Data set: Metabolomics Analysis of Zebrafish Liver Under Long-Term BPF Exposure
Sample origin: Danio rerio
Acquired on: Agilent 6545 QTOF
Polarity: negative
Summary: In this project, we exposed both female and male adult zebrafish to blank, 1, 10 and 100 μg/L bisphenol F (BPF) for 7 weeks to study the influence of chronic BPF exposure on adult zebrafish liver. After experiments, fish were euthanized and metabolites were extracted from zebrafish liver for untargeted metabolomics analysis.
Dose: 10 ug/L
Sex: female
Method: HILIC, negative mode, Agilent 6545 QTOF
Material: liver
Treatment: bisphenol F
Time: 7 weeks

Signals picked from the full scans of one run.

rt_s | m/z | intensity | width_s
56 | 719.5 | 1.3e3 | 5
56 | 434.2 | 1.0e3 | 7
56 | 279.2 | 7.2e2 | 8
56 | 388.3 | 5.6e2 | 4
56 | 745.5 | 5.5e2 | 4
56 | 383.4 | 5.5e2 | 7
56 | 369.3 | 4.9e2 | 5
57 | 605.4 | 3.6e3 | 5
57 | 229.1 | 2.6e3 | 6
57 | 362.2 | 1.5e3 | 7
57 | 370.0 | 9.5e2 | 8
57 | 357.3 | 6.7e2 | 5
57 | 408.2 | 6.6e2 | 6
57 | 381.3 | 5.3e2 | 6
58 | 327.2 | 4.0e5 | 6
58 | 281.3 | 2.0e5 | 6
58 | 883.5 | 7.3e4 | 5
58 | 301.2 | 5.0e4 | 7
58 | 834.5 | 2.4e4 | 5
58 | 806.5 | 1.6e4 | 5
58 | 284.3 | 8.1e3 | 4
58 | 513.3 | 7.0e3 | 5
58 | 331.3 | 3.4e3 | 7
58 | 307.3 | 3.2e3 | 6
58 | 305.2 | 2.8e3 | 6
58 | 909.6 | 1.9e3 | 5
58 | 907.5 | 1.8e3 | 6
58 | 305.2 | 1.6e3 | 6
58 | 832.5 | 1.5e3 | 5
58 | 905.5 | 1.2e3 | 5
58 | 869.5 | 9.0e2 | 6
58 | 903.5 | 8.4e2 | 5
58 | 349.3 | 6.5e2 | 6
58 | 820.5 | 6.3e2 | 5
58 | 355.3 | 6.2e2 | 7
58 | 929.5 | 4.5e2 | 5
58 | 311.3 | 4.4e2 | 6
58 | 901.5 | 4.3e2 | 4
59 | 255.2 | 1.6e5 | 8
59 | 881.5 | 5.9e4 | 5
59 | 279.2 | 5.7e4 | 7
59 | 249.0 | 5.0e4 | 27
59 | 855.5 | 1.1e4 | 6
59 | 857.5 | 5.9e3 | 6
59 | 879.5 | 4.4e3 | 5
59 | 253.2 | 4.1e3 | 8
59 | 277.2 | 2.6e3 | 4
59 | 267.2 | 1.1e3 | 5
59 | 241.2 | 9.3e2 | 8
59 | 454.2 | 8.7e2 | 5
60 | 309.2 | 1.2e3 | 9
60 | 269.2 | 9.1e2 | 7
60 | 654.3 | 6.0e2 | 4
60 | 555.3 | 5.9e2 | 6
60 | 297.2 | 4.5e2 | 7
60 | 299.3 | 4.5e2 | 5
61 | 293.2 | 1.0e5 | 5
61 | 515.3 | 1.1e4 | 6
61 | 429.4 | 7.5e3 | 6
61 | 697.3 | 4.8e3 | 5
61 | 309.2 | 3.8e3 | 5
61 | 227.2 | 1.9e3 | 8
61 | 236.1 | 9.8e2 | 5
61 | 536.5 | 8.2e2 | 4
61 | 221.2 | 5.9e2 | 6
61 | 483.3 | 5.8e2 | 5
61 | 313.1 | 5.6e2 | 10
61 | 285.3 | 5.1e2 | 4
62 | 199.2 | 1.4e3 | 7
62 | 529.3 | 1.1e3 | 8
62 | 75.0 | 6.4e2 | 43
62 | 239.1 | 5.1e2 | 10
63 | 822.6 | 3.1e3 | 4
63 | 239.1 | 8.6e2 | 9
64 | 762.5 | 5.3e4 | 7
64 | 790.5 | 2.5e4 | 7
64 | 764.5 | 1.8e4 | 7
64 | 788.5 | 1.2e4 | 7
64 | 736.5 | 8.5e3 | 6
64 | 786.5 | 5.3e3 | 7
64 | 912.5 | 2.9e3 | 8
64 | 746.5 | 2.2e3 | 7
64 | 938.6 | 1.6e3 | 7
64 | 940.6 | 1.3e3 | 7
64 | 920.6 | 1.1e3 | 8
64 | 776.5 | 9.7e2 | 8
64 | 814.5 | 6.9e2 | 8
64 | 253.2 | 5.3e2 | 14
65 | 866.6 | 4.4e5 | 7
65 | 892.6 | 6.1e4 | 7
65 | 840.5 | 4.8e4 | 7
65 | 894.6 | 3.3e4 | 6
65 | 850.6 | 2.7e4 | 7
65 | 890.6 | 2.0e4 | 7
65 | 846.6 | 8.6e3 | 8
65 | 864.5 | 7.4e3 | 8
65 | 848.6 | 3.9e3 | 8
65 | 876.6 | 3.0e3 | 7
65 | 824.5 | 2.6e3 | 8
65 | 880.6 | 2.5e3 | 7
65 | 878.6 | 2.1e3 | 7
65 | 914.6 | 1.8e3 | 8
65 | 802.6 | 1.6e3 | 9
65 | 916.6 | 1.4e3 | 8
65 | 874.6 | 1.2e3 | 8
65 | 888.5 | 1.1e3 | 9
65 | 918.6 | 1.1e3 | 8
65 | 760.5 | 1.0e3 | 8
65 | 834.6 | 8.9e2 | 7
65 | 716.5 | 6.7e2 | 6
65 | 838.5 | 5.3e2 | 14
65 | 832.6 | 5.2e2 | 8
65 | 812.5 | 4.6e2 | 6
66 | 820.6 | 1.2e5 | 7
66 | 818.6 | 2.6e4 | 7
66 | 157.1 | 1.5e4 | 6
66 | 171.1 | 1.1e4 | 6
66 | 844.6 | 9.3e3 | 8
66 | 804.6 | 7.3e3 | 7
66 | 816.5 | 2.3e3 | 9
66 | 794.6 | 1.8e3 | 8
66 | 828.6 | 9.0e2 | 8
66 | 830.6 | 7.4e2 | 7
68 | 165.0 | 1.2e3 | 6
69 | 143.1 | 2.6e3 | 5
69 | 183.0 | 6.3e2 | 17
70 | 531.3 | 6.9e4 | 8
70 | 114.9 | 1.2e3 | 11
71 | 113.0 | 1.7e4 | 4
71 | 69.0 | 2.7e3 | 4
72 | 220.1 | 5.1e3 | 7
72 | 763.6 | 3.6e3 | 8
73 | 185.0 | 2.3e3 | 7
74 | 568.3 | 1.8e3 | 6
74 | 129.1 | 1.1e3 | 6
74 | 333.1 | 4.3e2 | 4
75 | 628.3 | 6.2e4 | 5
75 | 524.3 | 1.6e4 | 5
75 | 129.1 | 4.8e3 | 5
75 | 617.3 | 2.8e3 | 5
75 | 610.4 | 2.6e3 | 5
75 | 568.3 | 2.5e3 | 5
75 | 619.3 | 1.9e3 | 6
75 | 481.2 | 7.1e2 | 6
76 | 582.3 | 1.1e5 | 5
76 | 584.4 | 6.9e4 | 4
76 | 480.3 | 1.8e4 | 4
76 | 566.3 | 5.1e3 | 5
76 | 478.3 | 4.3e3 | 5
76 | 498.3 | 3.2e3 | 5
76 | 612.3 | 2.7e3 | 5
76 | 435.2 | 2.6e3 | 5
76 | 599.3 | 1.7e3 | 5
76 | 608.4 | 1.5e3 | 5
76 | 437.3 | 1.4e3 | 4
76 | 597.3 | 1.4e3 | 5
76 | 237.1 | 1.3e3 | 8
76 | 606.3 | 1.0e3 | 4
76 | 352.3 | 6.0e2 | 32
77 | 556.3 | 5.7e5 | 4
77 | 540.3 | 3.6e4 | 4
77 | 580.3 | 2.7e4 | 4
77 | 452.3 | 1.3e4 | 4
77 | 409.2 | 1.2e4 | 4
77 | 602.3 | 6.6e3 | 5
77 | 570.3 | 3.9e3 | 4
77 | 103.0 | 3.4e3 | 5
77 | 115.1 | 2.5e3 | 5
77 | 554.3 | 2.3e3 | 5
77 | 564.3 | 1.6e3 | 4
77 | 476.3 | 1.3e3 | 4
77 | 101.1 | 8.1e2 | 9
77 | 571.3 | 8.1e2 | 4
77 | 213.1 | 8.0e2 | 8
77 | 496.3 | 5.6e2 | 4
78 | 91.0 | 1.5e4 | 44
78 | 242.1 | 1.0e3 | 9
78 | 238.1 | 8.8e2 | 4
78 | 228.0 | 5.6e2 | 6
78 | 125.9 | 5.1e2 | 34
78 | 87.0 | 4.8e2 | 16
79 | 173.1 | 4.4e2 | 9
80 | 84.0 | 1.8e3 | 17
80 | 89.0 | 5.6e2 | 11
81 | 169.1 | 1.8e3 | 9
81 | 215.1 | 5.5e2 | 11
81 | 214.0 | 5.4e2 | 7
81 | 184.1 | 5.2e2 | 9
82 | 95.0 | 1.3e4 | 67
84 | 154.9 | 6.5e2 | 10
84 | 208.9 | 6.1e2 | 15
84 | 105.9 | 4.6e2 | 27
85 | 173.0 | 2.8e3 | 12
85 | 705.3 | 5.3e2 | 11
86 | 97.0 | 4.8e2 | 12
88 | 194.9 | 1.3e3 | 29
91 | 560.9 | 5.0e2 | 27
96 | 143.1 | 5.4e2 | 34
97 | 339.9 | 1.5e3 | 76
98 | 157.1 | 5.8e2 | 34
99 | 337.9 | 3.9e3 | 134
99 | 150.0 | 4.4e2 | 122
101 | 762.5 | 8.6e2 | 11
101 | 256.1 | 4.7e2 | 25
102 | 840.5 | 9.1e2 | 12
102 | 213.1 | 7.2e2 | 9
102 | 850.6 | 7.0e2 | 13
102 | 883.5 | 5.4e2 | 12
102 | 764.5 | 5.0e2 | 11
103 | 866.5 | 6.7e3 | 12
103 | 820.6 | 3.6e3 | 11
103 | 892.6 | 1.1e3 | 12
103 | 136.0 | 7.4e2 | 18
103 | 846.6 | 4.4e2 | 9
104 | 531.3 | 3.1e3 | 9
104 | 325.2 | 1.3e3 | 29
104 | 134.0 | 1.1e3 | 8
104 | 818.5 | 8.7e2 | 10
104 | 790.5 | 8.3e2 | 10
104 | 258.9 | 7.9e2 | 11
104 | 238.1 | 6.3e2 | 12
104 | 239.1 | 5.0e2 | 26
105 | 166.1 | 8.3e3 | 11
105 | 311.2 | 1.6e3 | 20
105 | 242.0 | 9.4e2 | 11
105 | 297.2 | 7.9e2 | 15
105 | 339.2 | 7.1e2 | 32
105 | 198.0 | 6.0e2 | 6
106 | 114.9 | 5.0e3 | 13
106 | 763.6 | 6.5e2 | 7
106 | 199.0 | 6.2e2 | 11
107 | 249.0 | 1.1e5 | 18
107 | 116.9 | 3.2e3 | 14
107 | 97.0 | 8.6e2 | 11
107 | 87.0 | 7.2e2 | 7
108 | 237.1 | 3.2e3 | 5
108 | 228.0 | 2.4e3 | 5
108 | 113.0 | 1.9e3 | 14
108 | 238.1 | 1.4e3 | 7
108 | 183.0 | 1.3e3 | 14
109 | 582.3 | 2.7e4 | 4
109 | 584.4 | 1.4e4 | 4
109 | 628.3 | 7.0e3 | 4
109 | 566.3 | 2.1e3 | 4
109 | 568.3 | 2.0e3 | 5
109 | 602.3 | 1.9e3 | 4
109 | 435.2 | 1.2e3 | 6
109 | 578.3 | 6.8e2 | 5
109 | 241.1 | 4.3e2 | 7
110 | 556.3 | 2.7e5 | 4
110 | 540.3 | 1.7e4 | 4
110 | 452.3 | 1.7e4 | 4
110 | 480.3 | 1.5e4 | 4
110 | 524.3 | 9.2e3 | 4
110 | 580.3 | 7.7e3 | 4
110 | 617.3 | 7.6e3 | 4
110 | 409.2 | 5.9e3 | 4
110 | 619.3 | 5.3e3 | 4
110 | 599.3 | 5.0e3 | 3
110 | 597.3 | 4.1e3 | 3
110 | 478.3 | 3.9e3 | 4
110 | 498.3 | 2.7e3 | 4
110 | 129.0 | 2.3e3 | 4
110 | 571.3 | 2.2e3 | 4
110 | 297.2 | 8.7e2 | 41
110 | 99.0 | 8.3e2 | 4
110 | 115.1 | 7.3e2 | 22
111 | 121.0 | 3.8e4 | 4
111 | 91.0 | 1.1e4 | 118
111 | 316.3 | 4.5e3 | 4
111 | 568.3 | 2.9e3 | 4
111 | 101.0 | 2.1e3 | 4
111 | 496.3 | 1.2e3 | 4
111 | 87.0 | 4.9e2 | 13
111 | 171.1 | 4.3e2 | 10
112 | 101.1 | 6.6e2 | 26
112 | 157.1 | 5.9e2 | 15
112 | 210.0 | 5.1e2 | 4
113 | 134.0 | 2.3e3 | 5
113 | 134.0 | 1.6e3 | 5
115 | 280.1 | 1.5e3 | 9
115 | 165.0 | 4.5e2 | 4
116 | 556.4 | 1.5e3 | 8
117 | 188.0 | 6.8e2 | 7
119 | 234.1 | 2.5e3 | 9
119 | 177.0 | 1.2e3 | 9
119 | 87.0 | 8.7e2 | 15
119 | 408.0 | 4.4e2 | 7
120 | 127.0 | 9.3e2 | 10
120 | 77.0 | 8.0e2 | 130
121 | 145.0 | 7.4e3 | 8
121 | 194.9 | 1.6e3 | 40
124 | 498.3 | 3.8e3 | 10
124 | 672.3 | 6.7e2 | 10
127 | 111.0 | 1.3e3 | 9
128 | 83.0 | 3.3e3 | 10
128 | 330.1 | 5.1e2 | 16
129 | 85.0 | 1.2e3 | 10
129 | 258.9 | 5.1e2 | 121
130 | 127.0 | 4.3e2 | 6
131 | 85.0 | 5.1e2 | 28
132 | 210.0 | 1.4e3 | 12
133 | 115.1 | 8.4e2 | 16
134 | 111.0 | 1.7e3 | 8
134 | 185.0 | 1.2e3 | 9
134 | 539.3 | 1.0e3 | 13
136 | 103.0 | 2.3e3 | 11
136 | 157.1 | 6.1e2 | 16
138 | 208.9 | 5.9e2 | 36
139 | 87.0 | 7.0e2 | 15
140 | 154.9 | 4.3e2 | 28
141 | 129.0 | 4.7e2 | 42
142 | 173.0 | 2.2e3 | 37
146 | 336.9 | 6.1e2 | 40
146 | 157.1 | 6.1e2 | 24
147 | 195.0 | 1.2e3 | 10
147 | 143.1 | 6.3e2 | 51
150 | 220.1 | 6.8e2 | 20
151 | 115.1 | 7.8e2 | 12
154 | 147.0 | 4.7e2 | 4
155 | 236.0 | 1.3e3 | 12
155 | 273.1 | 4.7e2 | 7
159 | 188.1 | 4.3e2 | 16
161 | 89.0 | 7.0e2 | 9
161 | 75.0 | 6.2e2 | 122
161 | 143.1 | 5.7e2 | 10
162 | 187.0 | 5.2e2 | 23
163 | 101.0 | 4.5e2 | 86
165 | 117.0 | 1.1e3 | 15
166 | 221.0 | 1.8e3 | 14
166 | 144.0 | 5.9e2 | 16
167 | 157.1 | 5.7e2 | 36
168 | 89.0 | 8.2e2 | 8
169 | 263.0 | 1.7e3 | 15
170 | 134.0 | 1.0e4 | 13
170 | 312.1 | 7.2e2 | 13
170 | 477.2 | 5.2e2 | 11
170 | 329.1 | 4.6e2 | 12
170 | 533.2 | 4.6e2 | 5
171 | 166.0 | 7.0e3 | 14
172 | 266.1 | 1.3e3 | 13
172 | 448.0 | 7.6e2 | 15
173 | 196.0 | 9.3e2 | 7
176 | 89.0 | 1.4e3 | 7
177 | 91.0 | 8.8e2 | 14
181 | 210.0 | 6.6e3 | 17
181 | 196.0 | 5.5e3 | 8
181 | 89.0 | 4.6e3 | 5
181 | 87.0 | 6.5e2 | 15
184 | 196.0 | 5.6e3 | 9
187 | 115.1 | 7.0e2 | 25
187 | 197.0 | 6.6e2 | 21
187 | 272.9 | 4.4e2 | 106
188 | 103.0 | 7.5e2 | 18
189 | 143.1 | 6.1e2 | 30
190 | 90.0 | 5.1e2 | 20
190 | 243.1 | 5.1e2 | 10
191 | 111.0 | 2.6e3 | 11
192 | 218.1 | 6.0e3 | 20
192 | 92.0 | 6.6e2 | 118
193 | 89.0 | 1.5e4 | 20
195 | 392.1 | 7.1e2 | 22
195 | 169.1 | 5.3e2 | 11
196 | 171.0 | 5.9e2 | 87
199 | 157.1 | 6.0e2 | 4
200 | 73.0 | 1.3e3 | 24
200 | 117.0 | 7.2e2 | 24
200 | 101.1 | 4.4e2 | 66
201 | 127.0 | 1.4e3 | 21
201 | 351.0 | 7.9e2 | 20
202 | 177.0 | 3.6e3 | 21
202 | 143.1 | 5.0e2 | 13
203 | 145.0 | 3.1e3 | 22
203 | 160.1 | 1.2e3 | 28
203 | 87.0 | 5.8e2 | 7
203 | 157.1 | 5.7e2 | 44
203 | 135.0 | 5.1e2 | 11
204 | 169.0 | 4.4e3 | 20
211 | 143.1 | 5.3e2 | 14
214 | 153.0 | 1.2e3 | 25
215 | 326.0 | 1.2e3 | 21
217 | 152.0 | 3.1e4 | 25
217 | 87.0 | 4.4e2 | 23
218 | 154.0 | 1.2e3 | 25
221 | 166.1 | 2.9e3 | 96
223 | 143.1 | 4.4e2 | 22
226 | 229.0 | 7.0e2 | 17
228 | 344.0 | 1.3e3 | 22
229 | 149.0 | 1.2e3 | 33
229 | 191.0 | 1.0e3 | 35
229 | 254.0 | 7.4e2 | 18
229 | 115.1 | 5.1e2 | 53
229 | 190.0 | 4.3e2 | 17
230 | 91.0 | 5.2e3 | 20
230 | 227.0 | 1.9e3 | 16
231 | 173.0 | 1.5e3 | 17
231 | 99.0 | 1.4e3 | 17
231 | 111.0 | 6.1e2 | 21
231 | 369.1 | 5.2e2 | 40
232 | 147.0 | 4.9e2 | 46
